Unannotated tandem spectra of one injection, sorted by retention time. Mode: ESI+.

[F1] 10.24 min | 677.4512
117.0883[24]; 123.0397[76]; 137.0541[32]
181.0807[57]; 183.0607[22]; 193.0804[28]
195.0957[26]; 197.0755[53]; 209.0733[37]
211.0906[25]; 223.0912[22]; 237.1044[24]
255.1177[42]; 267.1176[27]; 283.1124[30]
313.1582[23]; 329.1526[53]; 341.1555[22]
351.1772[19]; 361.2152[31]; 369.1840[24]
381.1805[24]; 387.1876[26]; 389.2451[33]
403.1880[22]; 409.2588[22]; 447.2951[18]
467.2996[23]; 505.3323[23]; 563.3666[23]
621.4154[19]; 674.9271[28]; 675.1802[67]
675.4249[55]; 675.6815[28]; 677.4475[1000]

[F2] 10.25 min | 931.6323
99.0810[12]; 117.0912[13]; 123.0407[17]
153.0495[7]; 157.1005[13]; 159.1371[8]
175.1312[9]; 179.0639[10]; 181.0823[8]
186.1215[10]; 209.0763[10]; 215.1409[12]
223.0892[8]; 237.1076[10]; 271.1136[15]
389.2477[14]; 447.2870[24]; 455.2206[8]
505.3318[14]; 563.3719[21]; 621.4095[15]
622.4142[10]; 679.4539[20]; 737.4932[27]
795.5320[18]; 796.5446[10]; 853.5757[13]
877.9018[14]; 878.2347[12]; 878.5862[14]
911.6075[16]; 929.4374[10]; 929.6224[17]
929.6733[11]; 929.9543[18]; 931.6315[1000]

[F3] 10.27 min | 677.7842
115.0747[13]; 117.0894[15]; 123.0399[39]
137.0559[27]; 157.1188[16]; 175.1286[14]
181.0788[21]; 183.0596[12]; 193.0813[19]
195.0974[24]; 197.0767[25]; 209.0761[29]
211.0925[19]; 221.1144[12]; 223.0913[13]
237.1073[18]; 251.1185[14]; 255.1155[19]
271.1081[13]; 311.1443[12]; 313.1550[13]
329.1506[26]; 345.1478[15]; 351.2155[13]
369.1815[21]; 389.2475[18]; 403.1858[12]
438.2804[12]; 447.2845[14]; 621.4153[12]
674.9376[15]; 675.1812[17]; 675.4287[40]
675.5146[15]; 675.6809[12]; 677.7816[1000]

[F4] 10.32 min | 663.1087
117.0889[24]; 121.0604[21]; 123.0389[66]
137.0544[40]; 138.0625[18]; 179.1023[20]
181.0820[36]; 183.0633[17]; 193.0801[39]
195.0959[16]; 197.0770[46]; 207.0963[15]
209.0777[22]; 211.0899[34]; 237.1080[23]
251.1242[24]; 255.1184[38]; 267.1193[15]
309.1610[22]; 311.1395[15]; 323.1470[30]
329.1526[62]; 341.1497[18]; 343.1713[24]
345.1455[24]; 371.2350[18]; 375.2353[15]
403.1883[21]; 431.2740[16]; 460.2911[15]
495.2600[18]; 660.5148[17]; 661.3318[21]
661.4431[20]; 661.4849[16]; 663.1065[1000]

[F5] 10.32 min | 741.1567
89.0595[17]; 117.0893[16]; 123.0397[45]
133.0849[29]; 137.0568[19]; 151.0823[13]
157.1202[13]; 181.0801[20]; 193.0808[17]
195.0975[17]; 197.0757[17]; 209.0781[24]
211.0917[17]; 223.0918[18]; 237.1063[18]
251.1186[16]; 253.0990[20]; 255.1183[17]
267.1182[13]; 295.1475[17]; 311.1432[15]
329.1553[17]; 367.1656[15]; 369.1804[13]
381.1822[19]; 397.1783[12]; 409.2554[11]
439.1837[11]; 447.2842[13]; 461.2763[12]
490.3047[12]; 739.3713[13]; 739.4760[18]
739.5678[11]; 741.1556[1000]

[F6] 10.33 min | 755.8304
89.0590[18]; 103.0736[11]; 117.0902[18]
123.0403[35]; 133.0836[18]; 137.0551[26]
175.1293[16]; 177.1092[19]; 179.0641[12]
181.0812[19]; 193.0809[17]; 195.0966[17]
197.0763[28]; 209.0752[24]; 211.0917[12]
221.1121[13]; 237.1057[14]; 251.1227[23]
253.0996[12]; 255.1162[23]; 267.1183[16]
307.1461[11]; 329.1519[18]; 339.1397[13]
341.1566[12]; 371.2363[11]; 381.1848[12]
385.1735[12]; 403.1954[12]; 427.2232[11]
447.2856[12]; 454.2760[12]; 483.2922[12]
512.3204[11]; 753.3757[16]; 755.8309[1000]

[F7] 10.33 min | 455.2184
121.0597[175]; 123.0401[1000]; 123.0787[191]
137.0560[312]; 139.0716[163]; 163.0721[209]
165.0498[276]; 165.0875[147]; 177.0854[185]
179.0652[145]; 179.1030[166]; 181.0803[626]
183.0613[255]; 193.0800[469]; 195.0973[296]
197.0781[288]; 205.0813[164]; 207.0970[136]
209.0744[489]; 211.0903[164]; 221.1114[209]
223.0923[380]; 235.0929[136]; 235.1267[182]
237.1077[379]; 249.1073[194]; 251.1235[261]
253.1348[145]; 255.1182[289]; 267.1157[140]
295.1460[139]; 309.1657[146]; 323.1431[180]
325.1572[230]; 453.2079[229]; 453.2463[194]

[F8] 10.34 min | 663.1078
117.0897[20]; 123.0401[56]; 137.0554[42]
157.1202[13]; 175.1319[15]; 179.0657[14]
181.0809[33]; 183.0602[13]; 193.0815[25]
195.0979[33]; 197.0759[39]; 209.0773[21]
211.0922[20]; 223.0902[13]; 237.1063[19]
255.1183[29]; 267.1150[16]; 277.1372[14]
295.1475[16]; 311.1436[14]; 329.1516[40]
341.1511[18]; 343.1688[18]; 345.1492[30]
351.1775[14]; 375.2366[16]; 389.2476[15]
402.2567[13]; 439.1976[13]; 447.2866[13]
460.2936[15]; 495.2606[13]; 607.3837[18]
661.3321[16]; 661.4880[22]; 663.1070[1000]

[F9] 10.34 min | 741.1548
99.0799[14]; 103.0735[11]; 117.0899[15]
123.0386[26]; 133.0832[15]; 137.0550[23]
177.1088[14]; 181.0804[22]; 193.0791[13]
195.0981[21]; 197.0752[28]; 209.0750[18]
211.0899[12]; 213.1053[12]; 237.1055[22]
251.1255[12]; 255.1152[14]; 271.1129[12]
283.1118[15]; 295.1483[16]; 309.1581[12]
311.1429[15]; 329.1543[13]; 379.1668[11]
380.2408[11]; 381.1860[14]; 383.1984[13]
385.1771[15]; 447.2858[11]; 461.2840[13]
621.4109[11]; 679.4529[14]; 737.4800[14]
739.3711[14]; 739.4858[19]; 741.1550[1000]

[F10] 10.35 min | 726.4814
89.0587[14]; 117.0892[14]; 123.0402[47]
133.0839[19]; 137.0541[24]; 165.0505[14]
181.0814[33]; 195.0971[25]; 197.0774[29]
209.0765[29]; 211.0926[16]; 221.1106[17]
237.1070[18]; 239.0850[15]; 253.1007[20]
255.1168[31]; 267.1181[19]; 295.1490[15]
309.1618[13]; 329.1498[16]; 345.1457[15]
349.1566[13]; 369.1831[16]; 381.1826[13]
395.1576[13]; 403.1873[20]; 409.2156[16]
425.2098[13]; 505.3242[19]; 563.3691[13]
685.4257[19]; 686.4311[15]; 722.9609[17]
723.3610[16]; 723.4701[15]; 726.4786[1000]

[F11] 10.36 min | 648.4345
117.0895[20]; 123.0406[35]; 137.0541[26]
175.1310[17]; 179.1014[14]; 181.0813[37]
193.0811[21]; 195.0967[30]; 197.0754[50]
209.0766[16]; 211.0908[18]; 237.1067[19]
251.1226[24]; 255.1174[42]; 269.1304[14]
311.1486[16]; 313.1938[16]; 329.1532[57]
341.1548[26]; 345.1461[19]; 351.2153[15]
380.2393[19]; 387.1935[15]; 389.2411[22]
403.1907[15]; 438.2816[25]; 447.2868[34]
467.3033[23]; 496.3235[18]; 505.3241[21]
563.3680[25]; 585.5097[21]; 621.4087[18]
645.4604[15]; 645.5327[29]; 648.4314[1000]

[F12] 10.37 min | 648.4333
115.0748[17]; 117.0897[24]; 123.0400[57]
137.0555[36]; 175.1298[15]; 179.0653[21]
181.0824[29]; 183.0602[17]; 193.0810[24]
195.0955[20]; 197.0750[33]; 211.0914[17]
221.1124[16]; 233.1699[14]; 237.1073[19]
253.1030[23]; 255.1195[28]; 267.1162[15]
307.1493[16]; 313.1964[15]; 327.1392[14]
329.1547[48]; 341.1525[19]; 343.1692[17]
380.2426[24]; 389.2481[29]; 409.2613[23]
438.2838[21]; 447.2852[28]; 505.3302[27]
563.3702[22]; 585.5099[17]; 621.4109[18]
645.4680[14]; 645.5376[25]; 648.4319[1000]

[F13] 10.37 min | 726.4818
117.0907[17]; 123.0399[28]; 133.0837[13]
137.0550[31]; 181.0808[28]; 193.0820[15]
195.0971[20]; 197.0751[19]; 209.0746[14]
211.0878[16]; 223.0959[13]; 237.1064[22]
251.1213[18]; 253.0999[18]; 255.1184[14]
267.1177[15]; 283.1108[11]; 295.1493[11]
309.1667[11]; 311.1439[13]; 323.1378[12]
329.1517[30]; 367.2001[11]; 369.1818[14]
385.1786[14]; 403.1901[13]; 425.2031[13]
446.2780[11]; 447.2855[17]; 468.7922[11]
563.3662[13]; 621.4059[11]; 669.5637[11]
723.3631[15]; 723.4556[11]; 726.4786[1000]

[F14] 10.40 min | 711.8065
99.0788[13]; 115.0733[13]; 117.0911[12]
123.0391[42]; 137.0547[32]; 175.1304[11]
179.0651[19]; 181.0809[34]; 193.0821[26]
195.0979[18]; 197.0758[24]; 209.0765[24]
223.0916[16]; 235.1267[19]; 237.1062[19]
251.1227[15]; 253.1038[14]; 253.1387[12]
255.1169[18]; 267.1200[19]; 277.1373[13]
295.1476[14]; 311.1457[12]; 323.1411[13]
329.1532[38]; 369.1808[18]; 387.1989[18]
409.2571[17]; 438.2871[11]; 446.2770[11]
504.3161[12]; 505.3279[12]; 679.4482[11]
709.3264[12]; 711.8048[1000]

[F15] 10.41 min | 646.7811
117.0887[333]; 123.0397[678]; 137.0545[541]
175.1312[231]; 181.0823[629]; 186.1210[233]
195.0975[428]; 197.0753[648]; 209.0767[343]
211.0916[303]; 255.1187[442]; 269.1298[245]
271.1150[259]; 295.1503[244]; 311.1437[226]
329.1532[1000]; 331.2095[218]; 341.1524[521]
345.1520[230]; 371.2372[287]; 380.2413[275]
389.2478[414]; 409.2623[448]; 438.2849[460]
447.2879[642]; 467.3000[530]; 505.3293[379]
563.3707[379]; 585.5194[261]; 621.4084[468]
622.4144[227]; 643.5271[318]; 644.5237[291]

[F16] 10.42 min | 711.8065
89.0596[10]; 117.0895[13]; 123.0404[38]
137.0563[23]; 165.0487[13]; 175.1321[13]
179.0678[12]; 181.0815[14]; 193.0808[15]
195.0974[13]; 197.0765[23]; 209.0757[18]
211.0911[13]; 223.0913[16]; 237.1072[14]
251.1210[11]; 255.1181[17]; 267.1168[12]
313.1598[14]; 329.1521[26]; 369.1829[13]
385.1775[11]; 387.1985[11]; 388.2419[10]
403.1917[11]; 409.2143[11]; 409.2559[13]
447.2827[17]; 467.3003[12]; 504.3177[10]
504.8236[11]; 505.3285[11]; 563.3716[11]
621.4077[14]; 679.4515[11]; 711.8057[1000]

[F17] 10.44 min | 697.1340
117.0893[19]; 123.0403[60]; 123.0784[15]
137.0561[38]; 138.0638[15]; 165.0488[15]
179.0655[22]; 181.0810[33]; 193.0808[26]
195.0983[28]; 197.0748[31]; 209.0761[24]
211.0907[24]; 221.1116[21]; 223.0908[17]
237.1059[23]; 251.1225[23]; 253.1038[18]
255.1181[25]; 271.1097[15]; 285.1298[18]
323.1442[15]; 325.1593[16]; 329.1540[30]
337.1571[17]; 381.1834[25]; 383.1974[16]
395.2442[18]; 397.1787[15]; 447.2858[20]
453.2884[19]; 477.3003[15]; 482.3052[15]
648.4304[18]; 679.4575[16]; 697.1299[1000]

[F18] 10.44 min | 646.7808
123.0402[646]; 137.0550[376]; 181.0811[438]
183.0622[239]; 193.0820[274]; 195.0958[251]
197.0773[346]; 209.0749[280]; 211.0924[186]
237.1089[242]; 253.1044[223]; 255.1158[431]
267.1193[218]; 313.1617[246]; 325.1574[172]
329.1515[1000]; 339.1378[186]; 339.1732[194]
341.1539[386]; 343.1696[302]; 345.1478[177]
385.1789[185]; 387.1959[188]; 389.2461[287]
409.2609[354]; 438.2812[223]; 447.2887[301]
496.3234[290]; 505.3299[303]; 525.3381[218]
563.3675[262]; 585.5125[195]; 621.4103[382]
643.5518[218]; 644.5336[285]

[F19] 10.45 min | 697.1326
99.0794[14]; 115.0744[13]; 117.0893[13]
123.0408[57]; 137.0551[31]; 175.1307[14]
177.0858[13]; 179.0689[14]; 179.1031[17]
181.0812[29]; 183.0613[17]; 193.0820[29]
195.0967[30]; 197.0749[44]; 209.0782[22]
211.0927[17]; 223.0912[25]; 237.1081[20]
251.1236[17]; 253.1033[13]; 255.1170[22]
307.1482[13]; 329.1557[11]; 341.1519[13]
381.1859[15]; 383.1958[20]; 387.1930[11]
389.2503[15]; 409.2553[12]; 424.2644[16]
447.2864[13]; 453.2854[15]; 467.3035[11]
505.3247[13]; 563.3723[14]; 697.1298[1000]

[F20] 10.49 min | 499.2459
121.0612[162]; 123.0402[1000]; 137.0554[365]
163.0729[175]; 177.0853[250]; 179.0654[195]
179.1008[198]; 181.0823[683]; 183.0598[159]
193.0810[227]; 193.1182[160]; 195.0958[469]
197.0764[424]; 209.0750[203]; 221.1135[219]
223.0901[256]; 235.0923[124]; 235.1277[281]
237.1086[445]; 251.0831[127]; 251.1232[139]
253.1041[221]; 253.1395[202]; 255.1167[538]
267.1166[132]; 279.1142[140]; 279.1543[154]
293.1382[144]; 293.1696[124]; 295.1463[199]
297.1240[143]; 307.1448[133]; 309.1638[303]
311.1427[155]; 313.1572[136]; 497.2666[283]

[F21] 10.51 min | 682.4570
123.0397[62]; 137.0547[36]; 165.0487[20]
179.0657[22]; 181.0793[23]; 193.0808[23]
195.0962[24]; 197.0750[52]; 209.0754[40]
211.0913[21]; 221.1134[18]; 223.0903[20]
235.1302[19]; 237.1059[32]; 253.1003[23]
253.1381[17]; 255.1177[42]; 271.1124[16]
295.1469[27]; 307.1459[19]; 309.1257[22]
323.1452[17]; 325.1591[22]; 329.1547[32]
339.1353[18]; 341.1516[21]; 351.1760[20]
369.1885[19]; 381.1840[29]; 389.2442[20]
431.2704[19]; 447.2887[19]; 496.3280[19]
679.3387[21]; 680.9485[28]; 682.4554[1000]

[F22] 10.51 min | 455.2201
121.0611[226]; 123.0397[1000]; 123.0800[171]
137.0561[398]; 163.0697[155]; 165.0490[282]
177.0873[215]; 179.0648[152]; 181.0814[431]
183.0624[125]; 193.0802[385]; 195.0974[202]
197.0751[314]; 207.0957[322]; 209.0758[733]
211.0914[182]; 221.1124[193]; 223.0934[428]
235.1279[222]; 237.1069[330]; 239.0843[166]
249.1069[158]; 251.0857[153]; 251.1213[224]
253.1061[242]; 255.1198[247]; 267.1178[310]
269.1364[246]; 295.1485[215]; 307.1484[157]
323.1412[232]; 325.1594[239]; 379.1670[134]
453.1992[217]; 453.2411[260]; 455.2221[201]

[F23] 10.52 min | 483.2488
121.0604[124]; 123.0399[1000]; 137.0556[407]
139.0722[138]; 163.0739[121]; 165.0509[190]
177.0884[320]; 179.0659[192]; 179.1024[245]
181.0802[557]; 183.0599[161]; 193.0805[464]
195.0968[284]; 197.0766[203]; 207.0966[133]
209.0762[435]; 221.1106[221]; 223.0921[295]
235.1273[246]; 237.1055[585]; 249.1077[121]
251.0867[150]; 251.1219[253]; 253.1053[212]
255.1145[282]; 267.1187[205]; 277.1391[220]
279.1530[199]; 293.1348[215]; 295.1451[222]
325.1613[119]; 335.1737[142]; 351.1722[185]
481.2334[262]; 481.2643[230]; 483.2489[284]

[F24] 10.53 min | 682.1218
115.0735[17]; 117.0894[18]; 123.0401[56]
137.0554[48]; 181.0831[24]; 193.0818[28]
195.0974[30]; 197.0751[46]; 209.0756[31]
211.0904[14]; 223.0901[17]; 235.1286[15]
237.1053[32]; 251.1232[21]; 253.1016[20]
253.1362[14]; 255.1165[24]; 267.1192[17]
269.1341[14]; 295.1457[17]; 313.1565[17]
323.1420[20]; 325.1585[18]; 329.1543[35]
341.1592[15]; 365.1906[15]; 381.1824[17]
385.1804[16]; 467.3074[14]; 678.6854[22]
679.4450[30]; 680.4526[15]; 682.1215[1000]

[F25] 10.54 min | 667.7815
123.0403[56]; 137.0567[34]; 164.0780[15]
165.0871[17]; 175.1313[29]; 181.0817[44]
191.0662[16]; 195.0959[34]; 197.0773[54]
209.0735[18]; 211.0907[16]; 237.1068[39]
251.1242[16]; 253.1015[18]; 255.1178[28]
311.1414[23]; 313.1605[19]; 329.1552[34]
351.1729[15]; 365.1905[15]; 369.1855[16]
381.1815[15]; 385.1791[16]; 389.2450[16]
409.2607[18]; 438.2804[18]; 447.2889[27]
467.3052[21]; 505.3297[23]; 563.3752[16]
621.4108[16]; 665.3266[24]; 667.7794[1000]

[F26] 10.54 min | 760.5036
89.0579[12]; 117.0898[11]; 123.0401[37]
133.0849[14]; 137.0554[18]; 177.1112[16]
181.0808[35]; 186.1196[12]; 191.1271[12]
193.0826[13]; 195.0965[17]; 197.0748[18]
209.0746[21]; 211.0911[17]; 223.0916[12]
235.1307[13]; 237.1086[17]; 251.1233[13]
253.1010[17]; 255.1190[21]; 311.1401[12]
329.1515[21]; 381.1790[12]; 385.1809[18]
387.1928[10]; 397.1817[11]; 399.2025[10]
403.1871[13]; 415.1935[11]; 441.2057[12]
443.2243[11]; 490.3048[17]; 757.5861[17]
757.6394[14]; 758.6080[13]; 760.5032[1000]

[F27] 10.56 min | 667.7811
117.0902[20]; 123.0408[31]; 137.0566[24]
157.1012[13]; 175.1296[12]; 179.0651[13]
181.0822[20]; 193.0819[14]; 195.0977[15]
197.0775[20]; 209.0755[16]; 211.0931[12]
237.1066[17]; 255.1190[12]; 295.1491[14]
329.1560[20]; 367.1694[14]; 389.2451[22]
409.2630[22]; 438.2816[20]; 447.2849[20]
467.2998[12]; 467.8062[12]; 496.3230[12]
496.8204[11]; 505.3297[24]; 563.3693[17]
621.4096[16]; 667.7803[1000]

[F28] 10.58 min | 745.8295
123.0402[38]; 133.0850[12]; 137.0544[16]
181.0829[22]; 193.0810[17]; 195.0968[15]
197.0760[35]; 209.0746[14]; 223.0912[10]
235.1270[11]; 237.1067[18]; 251.1236[13]
253.1026[18]; 255.1169[20]; 267.1188[14]
271.1147[12]; 283.1129[10]; 295.1483[10]
329.1523[35]; 369.1850[14]; 385.1787[27]
387.1928[18]; 387.2312[12]; 391.2222[13]
410.2495[12]; 415.1888[10]; 425.2088[13]
439.2737[11]; 443.2221[11]; 447.2865[15]
497.3112[10]; 526.3302[14]; 555.3531[12]
563.3640[10]; 743.6058[22]; 745.8292[1000]

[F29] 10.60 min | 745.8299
115.0736[12]; 121.0611[12]; 123.0395[34]
137.0553[15]; 177.1112[17]; 179.0670[12]
181.0814[28]; 195.0972[19]; 197.0762[26]
209.0743[14]; 223.0948[10]; 237.1060[19]
251.1206[13]; 253.1009[18]; 255.1178[34]
295.1487[12]; 311.1453[12]; 313.1579[13]
329.1523[19]; 341.1562[10]; 369.1842[15]
381.1812[12]; 383.1602[10]; 385.1754[17]
387.1960[13]; 389.2446[11]; 403.1896[13]
439.2689[13]; 441.2212[10]; 467.3109[10]
468.2945[12]; 496.3246[13]; 526.3393[12]
681.4266[10]; 743.6014[29]; 745.8278[1000]

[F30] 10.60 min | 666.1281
117.0901[457]; 123.0398[747]; 137.0555[280]
175.1303[463]; 181.0823[651]; 195.0978[303]
197.0757[502]; 209.0764[544]; 221.1143[296]
223.0907[325]; 233.1730[281]; 255.1174[367]
313.1944[423]; 329.1531[751]; 331.2046[354]
351.2194[286]; 371.2335[267]; 380.2404[564]
389.2458[613]; 409.2630[650]; 409.7630[281]
438.2830[678]; 447.2876[1000]; 467.3036[634]
496.3254[399]; 496.8247[299]; 505.3262[600]
525.3442[483]; 554.3651[339]; 563.3720[555]
621.4078[704]

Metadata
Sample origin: Mus musculus
MS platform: maXis
Study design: Fecal metabolomics of mice to study how APE1 protects the digestive tract from DNA damage initiated by bacterial infection. Mouse groups (wild type, heterozygous, and other genotypes) were sampled at several weeks.
Preparation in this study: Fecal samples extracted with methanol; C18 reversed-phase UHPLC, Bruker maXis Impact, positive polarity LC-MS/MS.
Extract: methanol
Method: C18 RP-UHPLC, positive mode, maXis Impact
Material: feces
Project: SEED Mouse Fecal
